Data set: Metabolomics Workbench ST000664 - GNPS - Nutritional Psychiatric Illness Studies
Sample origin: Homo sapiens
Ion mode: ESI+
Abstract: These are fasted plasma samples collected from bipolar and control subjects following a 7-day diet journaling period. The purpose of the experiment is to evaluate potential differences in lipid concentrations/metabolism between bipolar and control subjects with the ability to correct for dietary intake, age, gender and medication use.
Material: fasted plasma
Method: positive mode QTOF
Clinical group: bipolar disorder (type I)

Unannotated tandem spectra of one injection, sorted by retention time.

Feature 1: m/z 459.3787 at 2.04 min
459.379 (100) / 59.063 (51) / 401.200 (18) / 442.319 (11) / 338.969 (7) / 297.237 (6)

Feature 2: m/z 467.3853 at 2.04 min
467.384 (100) / 59.062 (37) / 404.364 (34) / 432.361 (29) / 414.348 (20) / 450.357 (13) / 403.368 (10) / 432.336 (6) / 409.388 (6) / 280.242 (5) / 279.232 (5) / 450.380 (5) / 406.366 (5) / 280.222 (4)

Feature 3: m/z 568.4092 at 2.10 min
510.355 (100) / 184.073 (12) / 568.405 (12) / 492.344 (6)

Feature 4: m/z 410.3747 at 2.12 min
410.375 (100) / 59.063 (49) / 149.024 (12) / 393.230 (4) / 393.316 (2) / 167.035 (2) / 177.090 (1) / 336.260 (1) / 151.073 (1) / 244.184 (1) / 375.255 (1) / 279.157 (1) / 71.088 (1) / 352.314 (1)

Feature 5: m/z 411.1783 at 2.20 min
217.021 (100) / 59.064 (65) / 133.065 (57) / 411.180 (54) / 149.019 (23) / 296.186 (20) / 60.069 (17) / 394.328 (16) / 177.114 (13) / 335.291 (11) / 262.161 (10) / 261.118 (10) / 232.985 (9) / 105.068 (8)

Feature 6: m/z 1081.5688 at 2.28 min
1081.573 (100) / 532.278 (98) / 533.278 (87) / 531.276 (55) / 549.306 (38) / 550.307 (32) / 534.281 (30) / 548.300 (20) / 551.318 (13) / 398.207 (8) / 119.087 (7) / 825.464 (6) / 412.182 (5) / 411.181 (4)

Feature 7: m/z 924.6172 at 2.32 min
394.353 (100) / 377.325 (64) / 195.123 (29) / 411.047 (12) / 924.620 (11) / 412.054 (10) / 217.021 (7) / 546.372 (6) / 531.260 (6) / 569.221 (5) / 546.352 (4) / 667.272 (3) / 889.549 (3) / 668.284 (3)

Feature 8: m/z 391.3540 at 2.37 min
391.352 (100) / 59.062 (79) / 149.023 (60) / 197.039 (11) / 373.054 (8) / 116.964 (7) / 167.032 (7) / 279.164 (6) / 281.177 (5) / 196.039 (4) / 157.108 (4) / 331.034 (3) / 195.039 (3) / 121.029 (3)

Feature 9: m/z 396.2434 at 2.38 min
295.194 (100) / 149.023 (23) / 313.204 (19) / 355.220 (14) / 379.212 (10) / 261.149 (3) / 379.331 (3) / 196.129 (3) / 336.226 (3) / 249.071 (2) / 331.211 (2)

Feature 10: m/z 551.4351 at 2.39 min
534.292 (100) / 551.439 (67) / 295.195 (64) / 119.086 (30) / 313.206 (15) / 120.089 (11) / 414.198 (10) / 238.168 (9) / 309.138 (9) / 310.139 (9) / 237.165 (8) / 184.073 (7) / 279.122 (6) / 491.234 (6)

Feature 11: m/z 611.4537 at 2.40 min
295.197 (100) / 551.435 (75) / 611.460 (36) / 576.471 (35) / 594.481 (34) / 558.464 (17) / 524.376 (17) / 313.204 (15) / 356.068 (13) / 491.225 (10) / 279.234 (10) / 524.351 (8) / 355.220 (8) / 355.236 (6)

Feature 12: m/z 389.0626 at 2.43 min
195.036 (100) / 116.968 (28) / 371.057 (23) / 134.978 (6) / 389.067 (6) / 152.989 (2)

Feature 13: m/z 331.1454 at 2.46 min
331.148 (100) / 220.126 (76) / 235.148 (49) / 273.010 (29) / 314.154 (27) / 150.027 (24) / 116.968 (20) / 205.097 (18) / 236.121 (16) / 149.022 (16) / 91.055 (16) / 237.174 (15) / 92.059 (15) / 273.022 (12)

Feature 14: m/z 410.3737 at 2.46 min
410.375 (100) / 149.023 (70) / 59.063 (66) / 393.226 (25) / 279.158 (11) / 261.150 (11) / 282.166 (8) / 393.328 (8) / 167.031 (7) / 239.148 (5) / 393.306 (5) / 113.135 (5) / 115.078 (3) / 71.087 (3)

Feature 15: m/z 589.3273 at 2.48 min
589.327 (100) / 59.063 (15) / 547.353 (2) / 395.073 (1) / 201.043 (1) / 119.084 (1)

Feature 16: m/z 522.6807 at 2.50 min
184.074 (100) / 504.350 (65) / 328.320 (40) / 506.358 (39) / 491.798 (21) / 104.107 (19) / 124.999 (18) / 477.236 (15) / 86.104 (12) / 185.076 (11) / 459.227 (9) / 341.305 (7) / 258.114 (6) / 195.030 (6)

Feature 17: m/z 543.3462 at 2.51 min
543.345 (100) / 506.361 (14) / 104.109 (9) / 513.807 (5) / 506.291 (4) / 459.216 (3) / 341.307 (3) / 447.282 (2) / 503.246 (2) / 329.206 (2) / 477.225 (2) / 541.615 (2) / 240.099 (2) / 316.952 (2)

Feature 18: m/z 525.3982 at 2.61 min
184.074 (100) / 507.363 (52) / 185.077 (27) / 104.108 (22) / 105.111 (6) / 342.310 (6) / 125.000 (5) / 86.097 (4) / 523.692 (4) / 448.293 (3)

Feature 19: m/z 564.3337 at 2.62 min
564.334 (100) / 529.434 (18) / 422.790 (14) / 547.304 (12) / 235.148 (11) / 529.409 (10) / 504.198 (9) / 331.152 (9) / 479.198 (9) / 547.434 (8) / 511.411 (8) / 309.274 (8) / 506.373 (8) / 282.180 (7)

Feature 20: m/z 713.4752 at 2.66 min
713.468 (100) / 637.301 (80) / 654.335 (36) / 581.240 (24) / 638.299 (16) / 653.495 (10) / 59.063 (6) / 525.183 (6) / 660.284 (5) / 651.503 (5) / 519.393 (4) / 582.245 (4) / 659.268 (2) / 184.077 (2)

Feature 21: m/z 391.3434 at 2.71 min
195.122 (100) / 149.023 (82) / 391.347 (61) / 251.044 (40) / 196.038 (18) / 133.086 (18) / 89.059 (17) / 151.098 (13) / 313.266 (13) / 197.042 (11) / 373.072 (9) / 195.048 (8) / 177.110 (8) / 116.966 (8)

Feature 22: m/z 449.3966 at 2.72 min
449.395 (100) / 59.062 (22) / 431.339 (14) / 431.361 (14) / 396.367 (10) / 322.319 (9) / 414.324 (8) / 403.377 (6) / 396.344 (6) / 413.342 (5) / 163.113 (3) / 116.969 (2) / 173.138 (1)

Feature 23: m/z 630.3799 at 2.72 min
630.378 (100) / 531.274 (74) / 119.084 (15) / 100.112 (11) / 397.213 (8) / 263.125 (8) / 411.185 (6) / 307.112 (6) / 600.319 (5) / 355.058 (5) / 595.126 (4) / 397.194 (4) / 496.170 (3) / 621.692 (3)

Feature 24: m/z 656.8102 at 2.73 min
639.310 (100) / 583.247 (41) / 637.304 (35) / 640.313 (17) / 581.243 (14) / 582.246 (10) / 527.184 (9) / 656.807 (7) / 584.247 (7) / 526.186 (5) / 654.333 (4) / 638.309 (4) / 525.177 (3) / 339.030 (2)

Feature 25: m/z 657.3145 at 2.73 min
640.314 (100) / 584.250 (32) / 583.247 (11) / 637.305 (10) / 639.307 (7) / 638.312 (7) / 528.189 (7) / 527.189 (4) / 582.244 (4) / 581.243 (4)

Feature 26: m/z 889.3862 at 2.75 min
253.089 (100) / 695.359 (31) / 195.036 (29) / 889.383 (24) / 59.063 (8)

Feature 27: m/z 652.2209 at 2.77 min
635.289 (100) / 184.075 (34) / 635.266 (23)

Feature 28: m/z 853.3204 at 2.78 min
853.317 (100) / 659.285 (68) / 217.018 (28) / 637.293 (2)

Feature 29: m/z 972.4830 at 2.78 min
637.304 (100) / 654.331 (23) / 581.242 (15) / 972.481 (14) / 525.180 (2) / 638.306 (2)

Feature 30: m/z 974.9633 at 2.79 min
637.305 (100) / 659.288 (77) / 974.962 (45) / 581.245 (17) / 654.328 (16) / 639.309 (11) / 638.310 (10) / 337.292 (6) / 525.182 (6) / 643.310 (5) / 654.353 (4) / 640.326 (4) / 644.327 (4) / 635.250 (3)

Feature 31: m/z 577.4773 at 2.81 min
577.484 (100) / 559.472 (70) / 532.272 (35) / 184.078 (12) / 559.399 (8) / 532.287 (8) / 435.265 (7) / 391.350 (7) / 185.078 (5) / 541.438 (4) / 104.107 (4) / 295.202 (3)

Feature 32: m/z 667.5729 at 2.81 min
337.293 (100) / 667.567 (22) / 581.239 (10) / 525.179 (6) / 637.313 (4) / 469.115 (3) / 336.286 (2) / 337.024 (2)

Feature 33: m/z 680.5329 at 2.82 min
332.287 (100) / 350.258 (68) / 314.278 (66) / 331.286 (65) / 333.291 (64) / 349.314 (59) / 515.397 (55) / 313.274 (51) / 315.281 (38) / 348.310 (33) / 350.318 (33) / 240.239 (16) / 239.238 (14) / 680.528 (13)

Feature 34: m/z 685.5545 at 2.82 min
354.269 (100) / 353.266 (74) / 355.271 (61) / 685.556 (23) / 650.542 (12) / 412.308 (9) / 551.489 (4) / 611.497 (3) / 429.095 (2)

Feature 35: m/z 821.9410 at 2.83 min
659.288 (100) / 637.306 (72) / 656.807 (32) / 654.328 (12) / 581.247 (12) / 654.308 (7) / 581.228 (5) / 660.284 (4) / 491.336 (2)

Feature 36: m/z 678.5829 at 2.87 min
331.285 (100) / 313.274 (68) / 348.312 (51) / 239.237 (14) / 184.073 (2) / 257.247 (2)

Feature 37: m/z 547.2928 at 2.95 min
217.018 (100) / 427.014 (78) / 488.287 (72) / 547.294 (52) / 295.200 (13) / 195.035 (11) / 324.920 (10) / 502.262 (10) / 445.022 (10) / 429.246 (9) / 487.317 (8) / 353.257 (4) / 487.030 (4) / 146.876 (3)

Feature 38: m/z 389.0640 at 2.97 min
195.036 (100) / 116.968 (31) / 371.056 (21) / 134.979 (5)

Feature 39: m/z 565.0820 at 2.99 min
371.055 (100) / 195.036 (26) / 565.084 (13) / 329.006 (11) / 310.997 (6) / 268.948 (5) / 116.969 (3) / 444.228 (3) / 505.262 (2)

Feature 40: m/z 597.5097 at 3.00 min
59.063 (100) / 562.491 (32) / 544.484 (16) / 539.403 (15) / 281.249 (14) / 580.508 (11) / 579.503 (10) / 299.261 (9) / 535.197 (7) / 319.227 (7) / 526.466 (7) / 317.266 (6) / 263.235 (6) / 537.350 (6)

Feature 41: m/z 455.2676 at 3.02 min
321.209 (100) / 455.268 (56) / 395.251 (21) / 339.221 (12) / 377.241 (2) / 374.991 (2)

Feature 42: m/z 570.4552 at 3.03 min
377.342 (100) / 570.457 (53) / 371.229 (17) / 401.342 (10) / 517.352 (9) / 553.374 (6) / 553.424 (5) / 133.084 (4) / 517.460 (4) / 441.334 (4) / 442.346 (3) / 89.061 (3) / 517.373 (3) / 473.355 (3)

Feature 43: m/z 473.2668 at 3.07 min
473.263 (100) / 195.037 (59) / 279.096 (33) / 59.063 (27) / 116.970 (18) / 88.075 (16) / 237.085 (15) / 295.198 (11) / 413.270 (4) / 390.976 (4) / 456.306 (3) / 390.962 (3) / 244.203 (3) / 432.212 (2)

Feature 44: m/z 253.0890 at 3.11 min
195.036 (100) / 116.968 (71) / 59.063 (36) / 253.091 (11) / 134.979 (5) / 88.937 (4) / 152.989 (3) / 114.950 (3)

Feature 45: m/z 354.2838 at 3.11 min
354.280 (100) / 103.075 (33) / 175.133 (12) / 233.981 (7) / 232.979 (7) / 231.945 (7) / 87.043 (6) / 195.032 (6) / 59.054 (4) / 293.010 (4) / 233.996 (3) / 59.063 (3) / 57.071 (3) / 301.195 (2)

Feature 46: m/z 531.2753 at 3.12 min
531.272 (100) / 119.086 (50) / 397.201 (11) / 133.065 (9) / 263.127 (9) / 411.179 (7) / 307.117 (4) / 235.147 (2) / 243.100 (2) / 91.055 (2) / 135.081 (1) / 261.110 (1) / 117.070 (1) / 237.161 (1)

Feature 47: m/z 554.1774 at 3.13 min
371.101 (100) / 355.069 (75) / 223.063 (27) / 266.998 (24) / 554.176 (23) / 281.051 (22) / 207.032 (10) / 297.080 (8) / 537.148 (6) / 519.140 (6) / 285.010 (5) / 445.120 (4) / 420.190 (3) / 225.042 (3)

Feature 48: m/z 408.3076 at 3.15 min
250.177 (100) / 408.307 (73) / 221.175 (65) / 266.172 (39) / 362.302 (28) / 206.150 (26) / 406.293 (24) / 81.020 (15) / 195.121 (14) / 220.167 (12) / 391.348 (12) / 391.329 (10) / 149.025 (10) / 164.103 (9)

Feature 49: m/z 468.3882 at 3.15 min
433.366 (100) / 283.177 (65) / 405.374 (62) / 451.368 (59) / 415.363 (26) / 451.447 (20) / 89.062 (18) / 133.084 (16) / 451.340 (15) / 415.332 (14) / 100.115 (9) / 59.062 (7) / 405.352 (7) / 394.200 (5)

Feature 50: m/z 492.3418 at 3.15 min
492.345 (100) / 475.295 (14) / 363.174 (11) / 419.240 (9) / 307.111 (7) / 433.266 (5) / 163.018 (3) / 433.288 (3) / 251.048 (3) / 71.080 (2) / 86.096 (1) / 125.006 (1) / 181.027 (1) / 338.342 (1)

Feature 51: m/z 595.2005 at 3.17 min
595.202 (100) / 560.477 (56) / 578.488 (30) / 59.062 (29) / 401.199 (26) / 401.179 (21) / 535.202 (19) / 559.482 (13) / 238.995 (12) / 430.911 (8) / 392.376 (7) / 542.474 (6) / 535.276 (6) / 524.447 (6)

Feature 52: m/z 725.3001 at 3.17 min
195.036 (100) / 725.300 (33) / 621.048 (15) / 603.057 (9) / 116.966 (5) / 663.169 (4) / 134.980 (3)

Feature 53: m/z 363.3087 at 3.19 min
363.309 (100) / 328.292 (54) / 346.302 (24) / 284.267 (22) / 254.252 (8) / 327.290 (7) / 99.062 (5) / 289.276 (4) / 195.038 (4) / 57.075 (3) / 71.088 (2) / 149.033 (2) / 253.261 (2) / 95.088 (2)

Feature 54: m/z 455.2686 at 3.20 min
321.210 (100) / 455.267 (63) / 395.245 (34) / 339.221 (21) / 325.945 (3) / 261.107 (2) / 59.067 (2) / 397.312 (2)

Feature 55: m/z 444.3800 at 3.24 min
324.227 (100) / 310.213 (81) / 444.380 (73) / 59.063 (41) / 384.253 (40) / 100.113 (32) / 309.211 (28) / 328.222 (21) / 342.240 (19) / 323.229 (18) / 341.237 (10) / 381.378 (6) / 383.247 (5) / 250.175 (5)

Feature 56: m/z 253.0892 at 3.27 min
195.036 (100) / 116.969 (73) / 59.063 (44) / 253.089 (10) / 134.979 (7) / 114.951 (3) / 152.989 (3) / 88.938 (2)

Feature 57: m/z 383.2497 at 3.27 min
323.225 (100) / 341.237 (25) / 383.252 (21) / 324.232 (3)

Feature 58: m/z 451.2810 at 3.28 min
416.352 (100) / 451.285 (91) / 59.062 (44) / 342.319 (33) / 433.386 (26) / 434.359 (15) / 268.274 (12) / 434.231 (10) / 195.040 (7) / 342.303 (6) / 389.265 (5)

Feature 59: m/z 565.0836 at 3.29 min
371.055 (100) / 195.035 (35) / 565.086 (15) / 116.969 (10) / 329.003 (8) / 329.022 (6) / 104.109 (2)

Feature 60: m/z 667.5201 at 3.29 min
667.514 (100) / 323.225 (41) / 607.496 (33) / 309.211 (19) / 383.254 (7) / 341.237 (7) / 327.224 (4) / 625.504 (2) / 607.410 (1)
